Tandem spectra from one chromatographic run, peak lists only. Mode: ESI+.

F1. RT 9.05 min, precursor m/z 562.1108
BEGIN PEAKS
134.0969: 10
173.0283: 11
188.0533: 100
189.0564: 18
192.0484: 46
193.0531: 9
308.0512: 9
316.0949: 9
344.0271: 66
345.0291: 21
346.0247: 47
375.0647: 22
377.0633: 13
562.1129: 27
END PEAKS

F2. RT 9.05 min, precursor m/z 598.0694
BEGIN PEAKS
188.0521: 69
192.0476: 33
250.0447: 20
278.0416: 15
307.0392: 18
342.0128: 16
377.9873: 85
378.9912: 21
379.9838: 100
381.9831: 29
595.2918: 34
596.0786: 28
596.2918: 28
598.0694: 33
END PEAKS

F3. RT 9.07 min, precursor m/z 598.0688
BEGIN PEAKS
122.9753: 30
134.0973: 29
188.0528: 65
192.0474: 73
250.0426: 36
278.0421: 29
342.0099: 32
377.9877: 100
379.9830: 100
380.9899: 19
381.9836: 37
595.2935: 27
596.0741: 25
598.0666: 34
END PEAKS

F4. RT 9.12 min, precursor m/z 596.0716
BEGIN PEAKS
188.0533: 31
189.0553: 18
192.0474: 54
242.0629: 12
250.0411: 31
271.0694: 16
342.0104: 26
344.0103: 14
377.9862: 100
378.9907: 32
379.9821: 91
380.9874: 22
381.9845: 36
596.0734: 33
END PEAKS

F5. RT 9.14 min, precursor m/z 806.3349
BEGIN PEAKS
140.0534: 29
510.3017: 23
546.2794: 21
548.2785: 40
549.2784: 19
764.3707: 27
765.3701: 35
766.3649: 100
767.3716: 66
768.3655: 32
769.3674: 18
802.3389: 30
803.3442: 26
804.3356: 44
END PEAKS

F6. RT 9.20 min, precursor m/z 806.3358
BEGIN PEAKS
140.0522: 28
275.1073: 14
510.3035: 21
547.2828: 19
548.2773: 39
549.2817: 27
764.3655: 24
765.3699: 33
766.3657: 100
767.3662: 59
768.3656: 31
802.3412: 32
803.3438: 36
804.3392: 31
END PEAKS

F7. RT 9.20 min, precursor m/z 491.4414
BEGIN PEAKS
105.0697: 40
119.0859: 15
131.0846: 24
143.0856: 17
166.1487: 16
186.1299: 27
188.0518: 16
203.1531: 100
229.1716: 15
269.2054: 31
337.2590: 15
388.2433: 15
488.3270: 47
488.8266: 53
END PEAKS

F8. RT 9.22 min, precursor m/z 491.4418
BEGIN PEAKS
93.0697: 16
105.0698: 63
107.0809: 19
119.0837: 24
163.0529: 16
186.1280: 23
188.0521: 20
203.1534: 100
269.2017: 68
363.2877: 18
473.4371: 17
488.3218: 42
488.8211: 29
489.3334: 25
END PEAKS

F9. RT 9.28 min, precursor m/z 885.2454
BEGIN PEAKS
140.0536: 15
141.0548: 15
143.0624: 47
340.9980: 19
472.2740: 17
665.3522: 14
811.2957: 17
813.3010: 25
814.2994: 20
815.2934: 17
847.2758: 16
849.2770: 23
883.2534: 67
885.2467: 100
END PEAKS

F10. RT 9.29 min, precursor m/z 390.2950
BEGIN PEAKS
105.0709: 7
134.0960: 18
166.0686: 7
173.0308: 7
178.0675: 14
186.0339: 6
188.0524: 100
189.0529: 12
219.0981: 19
237.0609: 6
358.6663: 10
375.6770: 7
388.2304: 17
390.2984: 81
END PEAKS

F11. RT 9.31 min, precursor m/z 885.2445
BEGIN PEAKS
112.0203: 19
143.0634: 35
341.0060: 14
344.9996: 18
707.2159: 19
811.2979: 39
812.2935: 19
813.2927: 40
814.3046: 15
815.3041: 14
847.2775: 21
849.2676: 24
883.2507: 49
885.2513: 100
END PEAKS

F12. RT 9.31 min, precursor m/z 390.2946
BEGIN PEAKS
131.0854: 9
134.0955: 40
139.0552: 6
157.1008: 7
159.1175: 6
163.0434: 7
178.0680: 10
179.0698: 9
188.0520: 94
189.0536: 7
219.0957: 43
356.2022: 11
388.2282: 42
390.2950: 100
END PEAKS

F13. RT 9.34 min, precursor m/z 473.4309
BEGIN PEAKS
104.0616: 41
105.0708: 38
183.0986: 47
188.0551: 52
203.1531: 100
213.1648: 42
219.0960: 39
235.2150: 55
269.1988: 56
302.1940: 48
470.3367: 95
470.8327: 90
471.3289: 52
471.8280: 40
END PEAKS

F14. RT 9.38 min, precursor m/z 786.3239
BEGIN PEAKS
134.0974: 26
139.0571: 13
159.1191: 10
188.0530: 51
219.0975: 17
274.1612: 11
500.2383: 23
502.2339: 9
532.2644: 36
533.2682: 15
534.2591: 13
750.3541: 10
751.3543: 9
786.3288: 100
END PEAKS

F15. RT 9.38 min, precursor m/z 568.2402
BEGIN PEAKS
134.0954: 70
152.0612: 46
188.0511: 76
219.0941: 47
248.0754: 35
311.1589: 42
356.2227: 36
441.3517: 39
447.5487: 35
465.2269: 36
523.2243: 58
523.2693: 100
549.2543: 70
565.6920: 36
END PEAKS

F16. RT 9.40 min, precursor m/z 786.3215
BEGIN PEAKS
134.0950: 22
188.0523: 40
189.0540: 15
219.0938: 34
274.1599: 15
500.2381: 37
502.2288: 16
532.2648: 37
533.2674: 25
534.2575: 17
714.3748: 14
750.3463: 26
751.3486: 14
786.3245: 100
END PEAKS

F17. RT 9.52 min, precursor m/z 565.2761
BEGIN PEAKS
188.0527: 12
219.0925: 10
324.6543: 9
433.2350: 9
447.2493: 9
491.2523: 9
492.2517: 30
493.2488: 13
547.3491: 9
558.7267: 12
562.8401: 10
563.2662: 11
563.3535: 13
565.2783: 100
END PEAKS

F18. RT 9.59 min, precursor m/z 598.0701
BEGIN PEAKS
173.0311: 10
188.0529: 100
192.0462: 28
214.0686: 10
246.0574: 13
250.0451: 9
377.9878: 39
379.9838: 35
380.9857: 10
381.9785: 16
409.0309: 13
411.0292: 12
596.0744: 22
598.0732: 21
END PEAKS

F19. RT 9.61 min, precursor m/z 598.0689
BEGIN PEAKS
188.0520: 100
189.0548: 24
192.0462: 23
250.0426: 10
251.0470: 11
261.0814: 15
278.0415: 12
342.0151: 11
377.9873: 30
379.9839: 24
409.0333: 10
411.0230: 10
596.0770: 20
598.0719: 10
END PEAKS

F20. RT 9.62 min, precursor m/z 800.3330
BEGIN PEAKS
105.0706: 25
188.0523: 19
203.1540: 18
219.0943: 26
220.0900: 14
360.2349: 100
361.2371: 19
546.2728: 16
762.3460: 40
763.3521: 27
764.3593: 66
765.3694: 26
766.3694: 23
800.3401: 60
END PEAKS

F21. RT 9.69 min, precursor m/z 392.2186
BEGIN PEAKS
105.0690: 8
129.0682: 10
134.0955: 79
135.0975: 13
149.0226: 9
173.0291: 14
188.0526: 100
189.0550: 17
195.1157: 10
219.0960: 72
220.1001: 8
251.1219: 9
349.2186: 10
392.2208: 8
END PEAKS

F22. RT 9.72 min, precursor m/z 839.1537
BEGIN PEAKS
134.0961: 27
188.0528: 100
189.0536: 21
219.0923: 20
400.9765: 10
425.0740: 10
619.0853: 13
622.0782: 10
674.3226: 13
802.3444: 10
836.5832: 11
837.1639: 16
837.5807: 12
839.1644: 26
END PEAKS

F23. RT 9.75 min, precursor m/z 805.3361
BEGIN PEAKS
134.0973: 17
184.0732: 17
219.0961: 10
360.2345: 100
361.2367: 25
548.2778: 11
764.3646: 14
765.3685: 19
766.3606: 38
767.3667: 23
768.3706: 12
801.5239: 12
802.3367: 19
803.5234: 11
END PEAKS

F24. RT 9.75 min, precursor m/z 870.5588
BEGIN PEAKS
91.0609: 13
137.0412: 10
143.0840: 13
203.1532: 44
225.1624: 11
269.1998: 15
376.2300: 12
417.3294: 11
533.2566: 19
534.2537: 13
592.2658: 20
593.2758: 24
594.2714: 20
870.5600: 100
END PEAKS

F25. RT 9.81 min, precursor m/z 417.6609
BEGIN PEAKS
125.0598: 11
134.0961: 49
152.0532: 14
153.0551: 25
173.0276: 23
178.0689: 11
188.0539: 100
189.0546: 17
190.0466: 21
219.0947: 57
227.1300: 12
236.1569: 12
339.2505: 13
392.6569: 13
END PEAKS

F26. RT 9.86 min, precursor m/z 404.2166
BEGIN PEAKS
133.1010: 14
134.0961: 100
135.0998: 15
159.1163: 11
188.0524: 43
219.0942: 99
220.0979: 23
259.1306: 12
292.1372: 17
293.1320: 15
383.6899: 21
397.2185: 11
401.6749: 14
402.6767: 13
END PEAKS

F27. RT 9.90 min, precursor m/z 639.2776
BEGIN PEAKS
134.0953: 14
188.0541: 17
465.2323: 10
493.2632: 12
494.2581: 11
503.2438: 17
504.2484: 13
521.2587: 14
523.2308: 11
538.2582: 29
539.2556: 15
548.2458: 13
565.2444: 18
639.2813: 100
END PEAKS

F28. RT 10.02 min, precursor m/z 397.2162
BEGIN PEAKS
107.0853: 8
119.0837: 10
134.0960: 100
143.0873: 8
173.0307: 13
188.0519: 74
189.0544: 19
190.0475: 9
219.0943: 95
220.0977: 10
257.1443: 7
258.1258: 8
369.2242: 8
394.6712: 9
END PEAKS

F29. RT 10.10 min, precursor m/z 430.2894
BEGIN PEAKS
134.1005: 9
168.0715: 8
188.0530: 27
188.1404: 8
189.0171: 7
203.1484: 14
219.0937: 27
258.1831: 8
286.1596: 8
344.7143: 8
388.1881: 27
427.3415: 10
428.3131: 7
430.2937: 100
END PEAKS

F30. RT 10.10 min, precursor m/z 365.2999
BEGIN PEAKS
165.9948: 6
168.0110: 7
291.7683: 6
316.1766: 5
323.2518: 8
334.1809: 7
352.1874: 6
363.2065: 4
363.2985: 4
365.3028: 100
END PEAKS

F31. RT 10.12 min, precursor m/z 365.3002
BEGIN PEAKS
126.0541: 3
133.1004: 2
154.0713: 3
165.9941: 6
227.1205: 3
267.1154: 3
305.2842: 3
313.8515: 3
363.1359: 3
363.1716: 3
363.2495: 3
365.3023: 100
END PEAKS

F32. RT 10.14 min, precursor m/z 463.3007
BEGIN PEAKS
105.0733: 6
133.0991: 7
134.0967: 8
154.0169: 10
173.0235: 8
188.0566: 19
219.0931: 6
421.2981: 6
427.3498: 7
460.3495: 7
460.8439: 8
460.8721: 15
461.3513: 12
463.3029: 100
END PEAKS

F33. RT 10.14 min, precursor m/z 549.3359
BEGIN PEAKS
105.0671: 7
134.0965: 19
161.0584: 7
188.0499: 13
219.0922: 13
220.0940: 6
225.0792: 7
265.0653: 7
307.0885: 6
331.2134: 7
546.3876: 21
547.3160: 7
547.3876: 11
549.3392: 100
END PEAKS

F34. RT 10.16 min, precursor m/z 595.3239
BEGIN PEAKS
134.0963: 4
188.0508: 7
219.0941: 8
421.2404: 11
465.2265: 5
479.2403: 9
508.2675: 4
522.3023: 11
523.3063: 6
566.2883: 3
567.2939: 13
568.2982: 7
569.3064: 3
595.3281: 100
END PEAKS

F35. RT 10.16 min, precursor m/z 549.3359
BEGIN PEAKS
105.0673: 6
188.0515: 9
219.0942: 7
225.0722: 8
276.1420: 6
377.1910: 8
401.1635: 7
442.3262: 8
478.2370: 6
489.3115: 13
546.3936: 21
547.2268: 7
547.3893: 6
549.3384: 100
END PEAKS

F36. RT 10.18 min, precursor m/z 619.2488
BEGIN PEAKS
474.2382: 25
498.1981: 38
499.2110: 42
500.2189: 60
501.2235: 43
503.2361: 24
531.2358: 31
543.2028: 42
545.2158: 42
546.2202: 24
551.2688: 30
559.2310: 23
617.2414: 72
619.2542: 100
END PEAKS

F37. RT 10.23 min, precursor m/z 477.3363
BEGIN PEAKS
105.0697: 12
107.0867: 6
119.0848: 6
133.1034: 5
152.1413: 5
169.1709: 16
186.1335: 10
188.0516: 6
203.1516: 20
204.1573: 5
235.2153: 10
268.1943: 5
269.1991: 7
477.3395: 100
END PEAKS

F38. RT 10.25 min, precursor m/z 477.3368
BEGIN PEAKS
105.0691: 6
119.0891: 7
128.0676: 7
134.0981: 5
169.1679: 13
188.0543: 11
203.1501: 21
235.2145: 12
269.1971: 6
270.2009: 6
285.1173: 5
329.2946: 5
475.3057: 6
477.3382: 100
END PEAKS

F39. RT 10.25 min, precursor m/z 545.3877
BEGIN PEAKS
105.0687: 14
134.0951: 8
188.0508: 7
203.1490: 7
307.0980: 6
335.1692: 6
433.2363: 8
441.3310: 10
442.3215: 8
461.1977: 6
476.2204: 13
503.2380: 6
543.3909: 6
545.3894: 100
END PEAKS

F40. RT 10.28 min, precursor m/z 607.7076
BEGIN PEAKS
134.0960: 72
135.0988: 17
174.0289: 12
188.0517: 95
189.0537: 21
219.0945: 100
220.1014: 14
462.6885: 11
499.1693: 11
589.7187: 15
590.2211: 20
605.4070: 13
605.6920: 14
607.7089: 17
END PEAKS

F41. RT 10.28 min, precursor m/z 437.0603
BEGIN PEAKS
134.0998: 8
141.0785: 7
165.0504: 7
166.0783: 10
180.0798: 7
187.0397: 13
188.0531: 100
189.0578: 10
219.0927: 26
220.0938: 11
327.1636: 8
385.7000: 7
406.1538: 7
435.2950: 10
END PEAKS

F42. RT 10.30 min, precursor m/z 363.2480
BEGIN PEAKS
156.0202: 4
248.1001: 5
303.2304: 3
329.2181: 3
361.1981: 7
361.2340: 3
361.2648: 3
363.2500: 100
END PEAKS

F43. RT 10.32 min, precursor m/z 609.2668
BEGIN PEAKS
134.0955: 21
188.0534: 19
219.0947: 16
463.2092: 7
477.2269: 16
478.2319: 8
521.2183: 7
534.2567: 5
535.2424: 5
550.2575: 62
551.2599: 18
552.2640: 5
607.2908: 19
609.2707: 100
END PEAKS

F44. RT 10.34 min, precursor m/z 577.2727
BEGIN PEAKS
109.0646: 10
134.0965: 18
188.0531: 26
190.2029: 9
220.0902: 10
301.2164: 9
447.1415: 12
449.2329: 9
477.2136: 12
492.2552: 11
519.2506: 12
549.2351: 11
575.4600: 14
577.2737: 100
END PEAKS

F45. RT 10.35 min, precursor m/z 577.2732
BEGIN PEAKS
112.0222: 7
134.0958: 10
141.0952: 7
188.0465: 9
325.2065: 8
492.2435: 8
493.2319: 8
521.4149: 8
539.2443: 8
551.2632: 10
553.2844: 8
574.4544: 8
575.4041: 9
577.2767: 100
END PEAKS

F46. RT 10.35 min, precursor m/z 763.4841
BEGIN PEAKS
93.0679: 5
125.0451: 5
134.0956: 11
177.0681: 6
184.0733: 9
188.0515: 6
219.0911: 9
288.1765: 13
356.2027: 6
372.2364: 100
373.2361: 10
374.2417: 11
661.8203: 6
763.4844: 43
END PEAKS

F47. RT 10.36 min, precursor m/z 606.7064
BEGIN PEAKS
134.0954: 17
188.0527: 21
189.0541: 9
219.0958: 23
477.2316: 8
478.2348: 7
534.2605: 8
535.2651: 6
550.2556: 100
551.2603: 32
552.2650: 6
588.7403: 7
589.7393: 6
606.7073: 7
END PEAKS

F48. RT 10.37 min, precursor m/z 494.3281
BEGIN PEAKS
105.0688: 9
107.0881: 4
159.1135: 4
161.1315: 4
173.1556: 4
203.1542: 30
204.1579: 5
219.0926: 7
229.1703: 5
269.2027: 8
270.2018: 4
363.2823: 4
431.3401: 6
494.3318: 100
END PEAKS

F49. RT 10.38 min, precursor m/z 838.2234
BEGIN PEAKS
188.0520: 11
328.2068: 7
360.2350: 100
361.2395: 31
362.2339: 7
838.2268: 5
END PEAKS

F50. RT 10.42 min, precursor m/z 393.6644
BEGIN PEAKS
112.0766: 14
130.0654: 7
134.0973: 38
140.0501: 10
140.0704: 11
145.0978: 9
150.0340: 7
173.0290: 11
188.0515: 100
189.0541: 13
191.0531: 7
219.0939: 40
220.0956: 13
393.6675: 41
END PEAKS

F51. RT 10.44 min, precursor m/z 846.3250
BEGIN PEAKS
184.0714: 17
239.1212: 19
255.1284: 19
275.1067: 28
277.0850: 19
361.2173: 20
476.2589: 29
508.2887: 22
526.3216: 17
762.3539: 18
763.3464: 17
810.3511: 20
812.3519: 28
846.3358: 100
END PEAKS

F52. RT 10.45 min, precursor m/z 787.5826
BEGIN PEAKS
134.0956: 11
184.0713: 10
188.0511: 6
203.1542: 7
372.2390: 7
532.2674: 9
536.3303: 7
568.2913: 6
613.2686: 6
742.4161: 6
783.5768: 8
784.5199: 6
785.5200: 11
787.5889: 100
END PEAKS

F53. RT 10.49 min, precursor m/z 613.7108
BEGIN PEAKS
134.0963: 100
135.0977: 23
151.0740: 14
188.0520: 47
189.0533: 15
219.0949: 87
220.0972: 20
578.2350: 17
594.7197: 15
595.7264: 44
596.2343: 16
602.2165: 14
611.5004: 15
613.7125: 32
END PEAKS

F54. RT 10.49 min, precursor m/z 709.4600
BEGIN PEAKS
105.0685: 7
134.0956: 9
188.0533: 9
203.1532: 12
219.0920: 24
341.1889: 6
353.3025: 6
381.2911: 10
400.6848: 6
634.3077: 7
689.8881: 7
690.8924: 11
706.4812: 8
709.4601: 100
END PEAKS

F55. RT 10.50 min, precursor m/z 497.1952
BEGIN PEAKS
105.0689: 12
119.0851: 10
134.0953: 16
186.1242: 15
188.0522: 24
203.1517: 40
219.0947: 25
269.2009: 17
301.1743: 7
388.1556: 9
493.3168: 15
494.3316: 96
494.8326: 100
495.3329: 59
END PEAKS

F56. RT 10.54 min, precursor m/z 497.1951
BEGIN PEAKS
105.0693: 17
119.0855: 11
134.0950: 26
186.1273: 9
188.0514: 28
203.1563: 33
204.1564: 8
217.1289: 13
219.0960: 33
269.1992: 13
494.3321: 100
494.8354: 85
495.3324: 50
495.4215: 8
END PEAKS

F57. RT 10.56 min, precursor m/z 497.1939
BEGIN PEAKS
105.0680: 23
134.0962: 16
188.0522: 22
203.1532: 26
204.1576: 8
219.0930: 36
220.1000: 8
247.1330: 8
269.2043: 12
388.1473: 10
389.1501: 8
494.3313: 100
494.8347: 96
495.3329: 75
END PEAKS

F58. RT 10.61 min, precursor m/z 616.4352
BEGIN PEAKS
134.0963: 62
135.0982: 15
188.0527: 50
219.0950: 100
220.0970: 17
372.2391: 25
390.2463: 33
487.6894: 14
488.7014: 22
504.6769: 13
595.7772: 16
596.2797: 15
599.4250: 24
616.4405: 43
END PEAKS

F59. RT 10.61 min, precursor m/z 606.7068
BEGIN PEAKS
134.0957: 62
135.0953: 17
188.0518: 100
189.0519: 12
219.0943: 55
291.1592: 11
370.1619: 10
390.2397: 16
587.2742: 11
588.7369: 12
589.7268: 13
590.2250: 14
603.4207: 15
604.7621: 15
END PEAKS

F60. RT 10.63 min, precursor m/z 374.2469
BEGIN PEAKS
91.0508: 11
97.0087: 12
105.0691: 10
152.0542: 21
154.0458: 11
178.0642: 10
188.0490: 11
218.0963: 18
340.2106: 37
342.2254: 11
358.2362: 19
372.2354: 29
372.3254: 39
374.2500: 100
END PEAKS

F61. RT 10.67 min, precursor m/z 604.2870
BEGIN PEAKS
134.0965: 53
166.0658: 15
188.0528: 100
189.0555: 29
219.0944: 83
220.0958: 19
374.2517: 21
390.2387: 15
479.6843: 14
570.7364: 15
588.7218: 27
589.7251: 27
590.2273: 20
602.4332: 24
END PEAKS

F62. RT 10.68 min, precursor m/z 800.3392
BEGIN PEAKS
134.0957: 22
213.1284: 15
271.1507: 19
374.2482: 25
397.2204: 18
429.2446: 14
478.2790: 14
510.3031: 46
511.3056: 13
546.2717: 13
764.3676: 88
765.3687: 39
766.3714: 44
800.3437: 100
END PEAKS

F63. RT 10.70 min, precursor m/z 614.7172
BEGIN PEAKS
134.0966: 93
140.0530: 16
188.0533: 44
219.0948: 98
220.0947: 15
358.2169: 20
372.2342: 37
373.2402: 31
390.2459: 100
391.2515: 31
487.6925: 17
560.2572: 17
595.7365: 16
597.2352: 20
END PEAKS

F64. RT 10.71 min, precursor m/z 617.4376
BEGIN PEAKS
134.0959: 100
135.0993: 17
140.0518: 28
188.0522: 46
219.0947: 85
358.2204: 18
372.2368: 79
373.2373: 18
390.2452: 98
391.2503: 33
597.2339: 19
598.4235: 20
599.4292: 19
617.4414: 20
END PEAKS

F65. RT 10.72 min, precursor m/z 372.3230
BEGIN PEAKS
105.0705: 38
117.0685: 17
122.0956: 30
152.0506: 14
157.0971: 11
206.1003: 10
232.1198: 14
248.1409: 11
331.2176: 20
333.2860: 11
340.2039: 21
342.2190: 13
358.2381: 19
372.3242: 100
END PEAKS

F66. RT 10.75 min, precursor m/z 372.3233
BEGIN PEAKS
105.0698: 26
106.0716: 7
140.0541: 6
148.0786: 11
152.0509: 11
188.0548: 8
192.0851: 8
218.0953: 10
274.1630: 6
302.2423: 6
342.2246: 11
358.2352: 13
358.7374: 10
372.3259: 100
END PEAKS

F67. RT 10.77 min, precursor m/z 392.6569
BEGIN PEAKS
134.0964: 30
152.0523: 5
173.0281: 9
188.0526: 100
189.0564: 12
190.0486: 5
218.0978: 4
219.0961: 11
392.6611: 11
END PEAKS

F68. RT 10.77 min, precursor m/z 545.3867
BEGIN PEAKS
133.0742: 8
134.0934: 19
179.0713: 12
188.0518: 34
190.0632: 10
207.0688: 11
219.0951: 23
223.1184: 9
345.1417: 9
441.3325: 17
442.3334: 11
502.2082: 8
543.3818: 16
545.3942: 100
END PEAKS

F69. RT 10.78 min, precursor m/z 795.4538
BEGIN PEAKS
134.0977: 21
140.0543: 24
166.0650: 14
180.0864: 13
183.1142: 15
184.0730: 21
188.0489: 18
237.1591: 16
374.2442: 17
510.3029: 36
511.2985: 14
764.3676: 100
765.3732: 23
795.4583: 42
END PEAKS

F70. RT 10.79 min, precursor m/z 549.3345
BEGIN PEAKS
105.0723: 12
119.0750: 10
134.0943: 22
137.0576: 12
188.0512: 29
190.0512: 11
207.0660: 23
219.0945: 21
226.0780: 11
228.1891: 11
546.3890: 35
546.4883: 12
547.3904: 20
549.3384: 100
END PEAKS

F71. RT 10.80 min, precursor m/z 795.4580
BEGIN PEAKS
134.0975: 19
184.0714: 31
188.0533: 35
219.0987: 21
237.1635: 20
340.2122: 17
372.2343: 41
374.2519: 48
395.2591: 24
397.2218: 21
510.3053: 66
511.3056: 19
764.3642: 100
795.4648: 82
END PEAKS

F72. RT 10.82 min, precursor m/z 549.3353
BEGIN PEAKS
114.0194: 13
134.0965: 27
161.0612: 18
179.0719: 20
188.0529: 26
189.0553: 10
207.0654: 17
219.0934: 18
225.0742: 12
321.1359: 10
377.1954: 20
546.3955: 12
547.3911: 11
549.3383: 100
END PEAKS

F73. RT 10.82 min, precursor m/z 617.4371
BEGIN PEAKS
131.0840: 12
134.0961: 74
135.1011: 18
140.0549: 9
188.0525: 35
189.0564: 8
219.0953: 54
220.0980: 19
372.2336: 33
390.2462: 100
391.2485: 26
487.6847: 11
577.7429: 9
597.7310: 10
END PEAKS

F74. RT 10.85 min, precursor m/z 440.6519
BEGIN PEAKS
134.0973: 65
135.0975: 23
159.1186: 14
188.0522: 71
189.0552: 16
213.0872: 11
217.0779: 12
219.0954: 100
220.0968: 18
221.0894: 16
240.1564: 14
374.2515: 17
393.6665: 15
440.6569: 12
END PEAKS

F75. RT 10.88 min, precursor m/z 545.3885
BEGIN PEAKS
105.0717: 23
134.0965: 69
143.0609: 21
161.0588: 31
165.0560: 26
188.0540: 23
207.0632: 24
219.0932: 75
225.0765: 44
355.2157: 33
441.3217: 32
482.3834: 21
543.3858: 28
545.3947: 100
END PEAKS

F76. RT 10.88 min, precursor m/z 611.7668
BEGIN PEAKS
134.0960: 100
135.0983: 11
140.0509: 12
188.0526: 58
219.0947: 98
220.1010: 17
221.0871: 12
390.2435: 38
488.1890: 11
595.7274: 17
596.2321: 12
596.7314: 30
597.2294: 14
611.7681: 13
END PEAKS

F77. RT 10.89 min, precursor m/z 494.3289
BEGIN PEAKS
105.0695: 13
134.0976: 10
141.0692: 11
144.0779: 9
151.0426: 8
152.0525: 10
180.0855: 10
186.1263: 19
188.0515: 14
203.1531: 38
219.0954: 12
269.1974: 12
363.2753: 10
494.3340: 100
END PEAKS

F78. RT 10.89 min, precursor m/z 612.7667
BEGIN PEAKS
112.0241: 14
134.0955: 100
135.1003: 18
143.0636: 14
188.0511: 55
219.0941: 85
220.0994: 19
372.2343: 13
390.2445: 49
595.7328: 26
596.2353: 11
596.7339: 25
597.7330: 14
612.7634: 15
END PEAKS

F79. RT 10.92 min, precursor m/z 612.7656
BEGIN PEAKS
134.0964: 100
140.0540: 19
188.0526: 59
219.0950: 80
220.0976: 29
372.2363: 11
390.2468: 35
488.1900: 13
595.7327: 21
596.7347: 20
597.2365: 25
597.7377: 18
598.7242: 9
612.7724: 32
END PEAKS

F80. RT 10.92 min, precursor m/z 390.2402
BEGIN PEAKS
134.0974: 22
140.0540: 6
152.0531: 10
169.1096: 6
173.0266: 11
186.0341: 7
188.0527: 100
189.0555: 14
219.0954: 33
220.0926: 7
230.0999: 6
372.2397: 9
378.2260: 6
390.2398: 20
END PEAKS

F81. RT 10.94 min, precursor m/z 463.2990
BEGIN PEAKS
105.0704: 9
134.0981: 14
188.0513: 19
189.0529: 11
190.0469: 8
203.1572: 8
351.1818: 8
358.1324: 6
361.3290: 17
442.1505: 7
449.2631: 7
460.3577: 7
461.3189: 7
463.3014: 100
END PEAKS

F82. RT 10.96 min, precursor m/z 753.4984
BEGIN PEAKS
105.0689: 18
117.0712: 11
134.0937: 16
188.0515: 21
203.1543: 84
204.1591: 16
269.2005: 14
284.2954: 15
390.2496: 11
476.3340: 14
510.4857: 38
511.4929: 14
751.4917: 28
753.5039: 100
END PEAKS

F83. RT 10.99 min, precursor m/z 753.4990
BEGIN PEAKS
123.1177: 11
134.0928: 24
166.0642: 16
169.1695: 13
188.0491: 15
203.1529: 36
204.1576: 12
266.2890: 16
269.2032: 16
284.2952: 16
390.2521: 11
433.3286: 10
749.6251: 10
753.5038: 100
END PEAKS

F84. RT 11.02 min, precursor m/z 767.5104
BEGIN PEAKS
134.0977: 11
161.1345: 11
184.0693: 15
188.0526: 21
203.1541: 45
204.1552: 19
269.2005: 26
363.2847: 16
431.3397: 13
475.3423: 13
764.3627: 12
765.4789: 18
765.5363: 14
767.5173: 100
END PEAKS

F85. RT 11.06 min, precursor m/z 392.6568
BEGIN PEAKS
127.0367: 6
134.0954: 10
135.0790: 6
140.0578: 7
152.0548: 10
166.0696: 6
186.0359: 6
188.0517: 100
189.0564: 13
216.0842: 6
219.0956: 24
372.2360: 7
390.2399: 11
392.6602: 26
END PEAKS

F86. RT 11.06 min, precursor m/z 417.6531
BEGIN PEAKS
134.0970: 95
143.0626: 17
152.0555: 15
156.0137: 16
160.1210: 20
173.0295: 15
177.0865: 14
188.0520: 100
189.0551: 22
219.0946: 68
220.1006: 15
244.1129: 12
415.1731: 13
417.6538: 29
END PEAKS

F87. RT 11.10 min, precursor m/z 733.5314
BEGIN PEAKS
119.0856: 16
129.0645: 11
145.0981: 11
169.1695: 41
171.1203: 14
184.0715: 17
188.0498: 13
219.0950: 11
390.2446: 12
510.2760: 12
671.4345: 11
730.4496: 21
731.4484: 22
733.5352: 100
END PEAKS

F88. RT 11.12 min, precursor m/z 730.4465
BEGIN PEAKS
131.0825: 34
135.1149: 35
169.1713: 79
181.0849: 33
184.0737: 84
219.0935: 75
300.1631: 39
306.1657: 58
346.1629: 48
670.4398: 47
672.4337: 36
727.5232: 62
728.5058: 45
730.4493: 100
END PEAKS

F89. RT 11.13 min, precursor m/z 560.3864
BEGIN PEAKS
151.0756: 13
179.0715: 30
188.0570: 19
197.0801: 18
219.0976: 30
239.0895: 14
276.1263: 16
318.1229: 14
436.1572: 16
448.2662: 26
558.3735: 41
558.4368: 28
558.7790: 17
560.3914: 100
END PEAKS

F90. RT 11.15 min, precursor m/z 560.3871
BEGIN PEAKS
133.0616: 15
134.0932: 12
140.0525: 18
151.0766: 23
179.0707: 35
188.0513: 13
197.0816: 37
219.0944: 22
276.1274: 17
369.2412: 11
391.2052: 13
448.2594: 18
558.3745: 63
560.3932: 100
END PEAKS

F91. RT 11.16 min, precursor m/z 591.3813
BEGIN PEAKS
104.0638: 12
134.0955: 24
140.0596: 9
148.1118: 9
154.0823: 9
165.0817: 13
188.0530: 37
219.0968: 36
220.1232: 10
221.0912: 17
479.2606: 23
570.3115: 10
589.3738: 12
591.3842: 100
END PEAKS

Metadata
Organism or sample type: Cyanobacteria
Instrument: maXis
Preparation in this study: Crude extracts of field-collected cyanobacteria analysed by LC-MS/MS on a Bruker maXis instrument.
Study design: A crude extract library of field-collected marine cyanobacteria from Panama and the Red Sea, profiled by LC-MS/MS for natural product discovery. Each run is a different field collection, with no designed comparison between groups.
Sample: material: field-collected marine cyanobacteria crude extract; method: maXis LC-MS/MS
Data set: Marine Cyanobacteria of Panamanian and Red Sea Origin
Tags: cyanobacteria
